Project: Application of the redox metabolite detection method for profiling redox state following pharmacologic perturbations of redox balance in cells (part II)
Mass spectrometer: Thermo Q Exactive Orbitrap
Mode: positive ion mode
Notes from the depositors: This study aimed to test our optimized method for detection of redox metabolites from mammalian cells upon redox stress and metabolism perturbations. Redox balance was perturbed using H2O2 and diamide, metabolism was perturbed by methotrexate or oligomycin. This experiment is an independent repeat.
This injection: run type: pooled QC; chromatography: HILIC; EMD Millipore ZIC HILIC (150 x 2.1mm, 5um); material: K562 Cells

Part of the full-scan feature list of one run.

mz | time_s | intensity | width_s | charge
166.053 | 479 | 7.0e6 | 11 | 1
188.035 | 479 | 2.6e6 | 11 | 1
173.092 | 479 | 2.3e6 | 15 | 1
118.086 | 487 | 4.3e6 | 45 | -
130.159 | 487 | 1.7e6 | 132 | -
168.077 | 487 | 1.5e6 | 13 | 1
247.078 | 487 | 1.4e6 | 13 | 1
247.057 | 492 | 1.2e6 | 11 | -
205.068 | 494 | 1.7e7 | 22 | 1
319.004 | 498 | 9.0e7 | 15 | 1
340.986 | 498 | 1.4e7 | 19 | 1
637.002 | 498 | 9.8e6 | 13 | 1
300.994 | 498 | 4.4e6 | 15 | 1
356.960 | 500 | 1.8e6 | 19 | 1
658.984 | 500 | 1.8e6 | 15 | 1
323.012 | 500 | 1.4e6 | 17 | 1
680.965 | 500 | 1.3e6 | 17 | 1
247.139 | 502 | 5.7e6 | 13 | 1
148.097 | 502 | 1.4e6 | 15 | -
229.118 | 507 | 6.7e6 | 34 | 1
183.086 | 507 | 5.8e6 | 11 | 1
74.096 | 507 | 5.5e6 | 82 | -
194.102 | 507 | 4.7e6 | 26 | -
276.195 | 507 | 4.4e6 | 73 | 1
237.107 | 507 | 1.8e6 | 11 | -
205.118 | 507 | 1.5e6 | 15 | -
165.076 | 507 | 1.5e6 | 11 | -
364.062 | 507 | 1.3e6 | 9 | -
253.102 | 507 | 1.2e6 | 13 | -
149.023 | 509 | 3.1e6 | 11 | 1
239.138 | 509 | 2.1e6 | 17 | -
338.341 | 509 | 1.7e6 | 13 | 1
146.045 | 509 | 1.5e6 | 11 | -
401.214 | 509 | 1.4e6 | 17 | 1
314.084 | 509 | 1.4e6 | 13 | 1
174.040 | 511 | 1.1e7 | 11 | 1
192.050 | 511 | 9.3e6 | 13 | 1
145.049 | 511 | 7.5e6 | 9 | -
210.061 | 511 | 6.3e6 | 11 | -
274.091 | 511 | 3.5e6 | 11 | 1
226.128 | 511 | 2.7e6 | 9 | -
190.034 | 511 | 1.9e6 | 13 | -
225.071 | 511 | 1.7e6 | 13 | -
196.073 | 511 | 1.4e6 | 17 | -
208.045 | 511 | 1.2e6 | 13 | -
144.065 | 511 | 1.2e6 | 11 | -
198.097 | 513 | 6.9e7 | 11 | 1
212.095 | 513 | 5.2e7 | 17 | 1
180.086 | 513 | 2.2e7 | 11 | 1
383.115 | 513 | 5.2e6 | 11 | 1
85.028 | 513 | 4.6e6 | 11 | -
162.076 | 513 | 4.0e6 | 11 | -
713.065 | 513 | 3.6e6 | 11 | 1
163.060 | 513 | 3.5e6 | 11 | -
127.039 | 513 | 3.5e6 | 11 | -
711.068 | 513 | 3.1e6 | 11 | 1
338.049 | 513 | 2.7e6 | 11 | -
104.070 | 513 | 2.5e6 | 19 | -
340.046 | 513 | 2.1e6 | 11 | -
114.055 | 513 | 2.1e6 | 13 | 1
717.060 | 513 | 1.7e6 | 11 | -
97.028 | 513 | 1.6e6 | 11 | -
204.043 | 513 | 1.5e6 | 19 | -
709.071 | 513 | 1.5e6 | 11 | -
336.052 | 513 | 1.3e6 | 11 | -
120.065 | 515 | 8.0e7 | 11 | 1
203.052 | 515 | 7.6e7 | 11 | 1
102.055 | 515 | 9.6e6 | 11 | 1
74.060 | 515 | 6.3e6 | 9 | -
232.042 | 515 | 6.1e6 | 13 | -
184.073 | 515 | 5.3e6 | 11 | 1
176.091 | 515 | 2.6e6 | 21 | -
244.079 | 515 | 2.2e6 | 11 | -
263.073 | 515 | 2.0e6 | 15 | -
391.101 | 515 | 1.7e6 | 9 | -
375.198 | 515 | 1.7e6 | 11 | 1
219.134 | 515 | 1.6e6 | 9 | -
310.113 | 515 | 1.6e6 | 13 | -
125.076 | 515 | 1.2e6 | 9 | -
229.079 | 515 | 1.2e6 | 9 | -
156.077 | 517 | 1.0e8 | 11 | 1
110.071 | 517 | 7.5e6 | 11 | 1
234.076 | 517 | 1.8e6 | 9 | -
214.032 | 517 | 1.6e6 | 15 | -
332.094 | 517 | 1.2e6 | 11 | -
146.165 | 520 | 1.4e7 | 45 | 1
441.162 | 520 | 7.1e6 | 13 | 1
258.123 | 520 | 2.4e6 | 15 | -
129.139 | 520 | 1.8e6 | 52 | -
259.107 | 520 | 1.2e6 | 15 | -
258.109 | 522 | 3.5e8 | 17 | 1
280.091 | 522 | 1.3e7 | 15 | 1
104.107 | 522 | 2.2e6 | 17 | -
132.072 | 524 | 1.1e7 | 13 | -
132.081 | 524 | 7.2e6 | 21 | -
258.098 | 524 | 2.4e6 | 15 | -
537.194 | 524 | 1.6e6 | 11 | -
343.164 | 524 | 1.5e6 | 21 | -
389.179 | 526 | 2.1e7 | 13 | 1
515.212 | 526 | 8.2e6 | 11 | 1
132.088 | 526 | 1.4e6 | 9 | -
132.077 | 528 | 1.9e9 | 15 | 1
90.055 | 528 | 5.7e7 | 13 | 1
263.145 | 528 | 4.6e7 | 11 | 1
114.066 | 528 | 2.1e7 | 13 | 1
133.074 | 528 | 1.9e7 | 15 | 1
115.050 | 528 | 2.8e6 | 15 | -
87.055 | 528 | 1.4e6 | 11 | -
72.055 | 528 | 1.4e6 | 13 | -
154.058 | 528 | 1.2e6 | 15 | -
133.069 | 530 | 4.5e6 | 17 | 1
132.059 | 530 | 1.6e6 | 15 | -
132.086 | 533 | 1.6e6 | 11 | -
132.066 | 535 | 9.0e7 | 11 | -
129.066 | 535 | 2.4e7 | 13 | 1
141.999 | 535 | 3.9e6 | 9 | -
86.060 | 535 | 3.9e6 | 15 | -
355.067 | 537 | 3.6e6 | 17 | 1
230.095 | 537 | 2.7e6 | 13 | 1
194.102 | 537 | 1.8e6 | 11 | -
123.988 | 537 | 1.5e6 | 15 | -
156.077 | 539 | 8.9e7 | 13 | 1
203.052 | 539 | 1.8e7 | 9 | -
110.071 | 539 | 6.8e6 | 9 | 1
301.126 | 539 | 5.9e6 | 13 | 1
165.088 | 539 | 3.7e6 | 15 | -
297.057 | 539 | 2.9e6 | 11 | -
192.039 | 539 | 2.3e6 | 9 | -
146.092 | 539 | 1.9e6 | 9 | -
232.042 | 539 | 1.9e6 | 6 | -
176.091 | 539 | 1.4e6 | 11 | -
298.116 | 539 | 1.3e6 | 9 | -
170.092 | 539 | 1.2e6 | 24 | -
170.057 | 541 | 9.2e7 | 13 | 1
339.107 | 541 | 9.2e6 | 9 | 1
348.070 | 541 | 5.2e6 | 13 | 1
84.044 | 541 | 3.8e6 | 6 | -
325.126 | 541 | 3.7e6 | 11 | 1
72.081 | 541 | 1.4e6 | 11 | -
229.118 | 543 | 1.6e7 | 13 | 1
398.168 | 543 | 2.7e6 | 11 | 1
316.126 | 543 | 2.3e6 | 11 | -
332.561 | 545 | 1.0e7 | 13 | 2
110.027 | 545 | 4.3e6 | 6 | -
101.071 | 545 | 3.7e6 | 6 | -
147.069 | 545 | 2.4e6 | 9 | -
130.044 | 545 | 1.8e6 | 9 | -
686.097 | 545 | 1.3e6 | 11 | 1
664.115 | 548 | 3.8e7 | 15 | 1
84.044 | 548 | 2.2e7 | 9 | -
169.058 | 548 | 4.1e6 | 13 | -
123.055 | 548 | 3.8e6 | 15 | -
542.068 | 548 | 1.7e6 | 13 | 1
73.790 | 548 | 1.2e6 | 15 | -
147.076 | 550 | 5.1e8 | 17 | 1
130.050 | 550 | 3.8e8 | 15 | 1
101.071 | 550 | 6.4e6 | 6 | 1
131.047 | 550 | 1.7e6 | 15 | -
102.055 | 550 | 1.6e6 | 21 | -
148.073 | 552 | 3.5e6 | 17 | -
130.044 | 552 | 2.9e6 | 9 | -
522.120 | 552 | 1.5e6 | 9 | -
130.056 | 552 | 1.4e6 | 17 | -
84.044 | 554 | 2.1e7 | 11 | 1
126.022 | 556 | 1.0e8 | 15 | 1
251.036 | 556 | 7.7e6 | 13 | 1
141.018 | 556 | 4.8e6 | 9 | -
147.070 | 556 | 3.3e6 | 19 | -
130.045 | 556 | 2.4e6 | 15 | -
147.084 | 556 | 2.3e6 | 15 | -
508.104 | 558 | 2.0e6 | 9 | 1
501.065 | 558 | 1.9e6 | 15 | -
130.046 | 558 | 1.5e6 | 13 | -
133.061 | 560 | 1.3e8 | 11 | 1
87.055 | 560 | 1.2e7 | 9 | 1
116.034 | 560 | 9.2e6 | 9 | 1
361.182 | 560 | 3.5e6 | 13 | 1
473.119 | 560 | 2.6e6 | 13 | 1
90.055 | 563 | 5.2e7 | 9 | 1
773.075 | 563 | 1.4e6 | 17 | 1
74.024 | 563 | 1.3e6 | 15 | -
523.048 | 563 | 1.2e6 | 15 | -
177.039 | 565 | 3.0e7 | 15 | 1
141.018 | 565 | 7.1e6 | 11 | 1
129.018 | 565 | 3.2e6 | 17 | 1
194.066 | 565 | 2.9e6 | 17 | -
155.042 | 565 | 2.3e6 | 17 | -
95.013 | 565 | 1.7e6 | 15 | 1
333.085 | 567 | 9.6e7 | 17 | 1
104.070 | 567 | 2.6e7 | 13 | 1
227.113 | 567 | 1.0e7 | 13 | 1
87.044 | 567 | 5.5e6 | 11 | 1
86.060 | 567 | 5.0e6 | 11 | 1
148.004 | 567 | 1.7e6 | 19 | -
156.077 | 569 | 2.9e7 | 17 | -
199.021 | 569 | 1.3e7 | 11 | 1
74.096 | 569 | 3.4e6 | 13 | -
118.086 | 569 | 3.2e6 | 19 | 1
537.041 | 569 | 1.5e6 | 17 | 1
399.143 | 571 | 6.9e7 | 13 | 1
